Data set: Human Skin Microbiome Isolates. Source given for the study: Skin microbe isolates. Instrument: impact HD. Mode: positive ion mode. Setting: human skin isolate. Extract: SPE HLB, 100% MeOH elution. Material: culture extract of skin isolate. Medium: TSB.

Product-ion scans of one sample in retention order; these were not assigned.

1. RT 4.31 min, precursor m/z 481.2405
153.0404 38, 184.0902 13, 213.1195 33,
221.1098 38, 241.1166 52, 249.1065 66,
269.1136 45, 310.1796 100, 311.1831 27,
338.1754 14

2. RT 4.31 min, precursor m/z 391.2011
70.0272 4, 84.0437 8, 110.0403 8,
120.0523 3, 130.9729 3, 148.9873 3,
197.1110 4, 209.0477 3, 389.2107 20,
391.2016 100

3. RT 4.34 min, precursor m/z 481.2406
153.0408 36, 213.1194 30, 221.1097 37,
241.1170 49, 249.1066 72, 250.1099 14,
269.1136 47, 310.1795 100, 311.1823 21,
338.1761 12

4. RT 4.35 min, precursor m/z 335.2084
84.0106 6, 129.0736 5, 130.0353 6,
130.9752 9, 145.0765 5, 148.9859 14,
168.9946 9, 333.1556 27, 333.1940 11,
335.2086 100

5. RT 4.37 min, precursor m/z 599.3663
70.0269 8, 84.0453 6, 120.0505 7,
127.0582 5, 129.0737 13, 263.1213 5,
299.2449 100, 300.2487 23, 301.1019 6,
301.2532 5

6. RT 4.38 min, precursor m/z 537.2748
70.0272 32, 84.0455 31, 120.0498 32,
129.0734 60, 136.0490 35, 169.1114 49,
226.1373 34, 235.0921 34, 263.1236 100,
389.1796 37

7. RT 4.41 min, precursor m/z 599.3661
84.0449 9, 120.0506 8, 129.0736 14,
171.0524 10, 189.0650 7, 263.1247 8,
299.2454 100, 300.2487 23, 301.1028 7,
599.3661 12

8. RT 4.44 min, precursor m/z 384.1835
130.0366 100, 130.9732 4, 131.0385 11,
153.0406 10, 153.1132 22, 181.1112 20,
197.0850 3, 225.0847 10, 227.1208 10,
267.1194 8

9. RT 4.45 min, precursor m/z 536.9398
70.0266 31, 84.0452 24, 120.0508 36,
129.0734 63, 169.1101 28, 197.1085 23,
226.1372 31, 263.1221 100, 264.1281 25,
534.3848 25

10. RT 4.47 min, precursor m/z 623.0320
331.9431 12, 393.9634 25, 413.9697 15,
415.9648 14, 455.9824 22, 475.9893 23,
477.9854 40, 540.0037 100, 558.0146 33,
623.0315 86

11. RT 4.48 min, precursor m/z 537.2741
70.0262 27, 84.0454 21, 120.0512 20,
129.0734 29, 169.1092 36, 197.1083 29,
226.1372 22, 263.1233 100, 264.1245 19,
389.1790 17

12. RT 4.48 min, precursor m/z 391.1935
110.0410 16, 197.1074 18, 211.0597 21,
335.1226 13, 359.1584 32, 360.1582 13,
374.1825 54, 375.1874 19, 389.2131 27,
391.1938 100

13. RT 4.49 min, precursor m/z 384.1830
86.0626 6, 114.0236 7, 130.0367 100,
131.0389 7, 153.0389 8, 153.1127 13,
181.1114 17, 225.0824 7, 227.1198 15,
267.1162 6

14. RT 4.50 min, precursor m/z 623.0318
331.9435 12, 393.9627 25, 413.9704 17,
415.9652 14, 455.9828 22, 475.9889 23,
477.9852 42, 540.0037 100, 558.0153 34,
623.0319 93

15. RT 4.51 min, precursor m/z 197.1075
70.0269 48, 72.0434 18, 98.0268 47,
124.0817 49, 141.1105 12, 153.0410 19,
154.0486 100, 155.0527 14, 169.1101 26,
197.1072 38

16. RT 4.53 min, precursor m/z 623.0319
331.9438 12, 393.9629 25, 413.9695 15,
415.9662 14, 455.9825 21, 475.9887 24,
477.9851 40, 540.0038 100, 558.0145 34,
623.0315 83

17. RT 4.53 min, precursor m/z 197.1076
70.0268 50, 72.0422 11, 98.0267 71,
100.0424 17, 124.0832 51, 141.1112 12,
153.0399 20, 154.0478 100, 169.1093 27,
197.1078 43

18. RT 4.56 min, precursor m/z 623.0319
331.9432 11, 393.9635 23, 413.9712 15,
415.9660 14, 455.9828 20, 475.9889 23,
477.9854 41, 540.0037 100, 558.0151 36,
623.0318 99

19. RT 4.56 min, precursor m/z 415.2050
91.0188 4, 107.0531 8, 117.0395 2,
119.0555 100, 120.0584 15, 129.0742 3,
133.0373 4, 135.0527 13

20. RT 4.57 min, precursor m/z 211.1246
70.0271 69, 72.0059 11, 86.0616 34,
98.0266 65, 114.0597 36, 138.1006 68,
154.0483 100, 155.1286 27, 183.1260 37,
211.1249 99

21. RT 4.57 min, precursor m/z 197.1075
70.0259 48, 95.0160 17, 98.0265 60,
120.9995 34, 124.0837 50, 127.0565 10,
153.0398 25, 154.0478 100, 169.1105 27,
197.1077 50

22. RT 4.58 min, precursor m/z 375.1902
179.0301 7, 211.0593 17, 302.1207 6,
319.1247 10, 343.1626 54, 344.1667 14,
358.1866 91, 359.1898 25, 360.1865 6,
375.1900 100

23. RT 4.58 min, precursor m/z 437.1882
110.0387 2, 129.0749 2, 183.1268 1,
229.1384 2, 303.1083 3, 375.1894 1,
397.1730 21, 398.1756 4, 415.1862 5,
437.1875 100

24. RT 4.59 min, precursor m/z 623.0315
331.9446 13, 393.9622 22, 413.9700 13,
415.9640 14, 455.9822 19, 475.9900 23,
477.9850 37, 540.0035 100, 558.0145 33,
623.0311 94

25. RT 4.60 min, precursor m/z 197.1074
70.0265 66, 72.0427 25, 95.0160 23,
98.0262 63, 100.0433 18, 120.9984 31,
124.0824 51, 154.0473 100, 169.1101 44,
197.1075 41

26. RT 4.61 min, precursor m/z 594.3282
213.1192 11, 221.1093 10, 241.1169 52,
249.1068 27, 269.1136 100, 270.1169 21,
310.1792 73, 311.1827 16, 338.1756 30,
366.1718 12

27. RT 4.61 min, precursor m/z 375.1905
179.0301 6, 211.0589 20, 302.1210 7,
319.1241 11, 343.1625 62, 344.1654 16,
358.1867 93, 359.1904 29, 360.1869 7,
375.1901 100

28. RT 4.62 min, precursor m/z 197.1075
70.0263 43, 95.0153 14, 98.0267 60,
120.9990 27, 124.0823 53, 141.1109 19,
153.0385 14, 154.0479 100, 169.1103 35,
197.1064 52

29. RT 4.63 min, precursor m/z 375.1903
179.0295 9, 211.0587 18, 302.1213 8,
319.1242 12, 343.1629 72, 344.1666 19,
358.1867 100, 359.1896 28, 360.1859 7,
375.1900 97

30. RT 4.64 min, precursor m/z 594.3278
213.1187 10, 221.1100 9, 241.1167 49,
249.1072 28, 269.1138 100, 270.1167 23,
310.1794 68, 311.1827 17, 338.1757 32,
366.1729 12
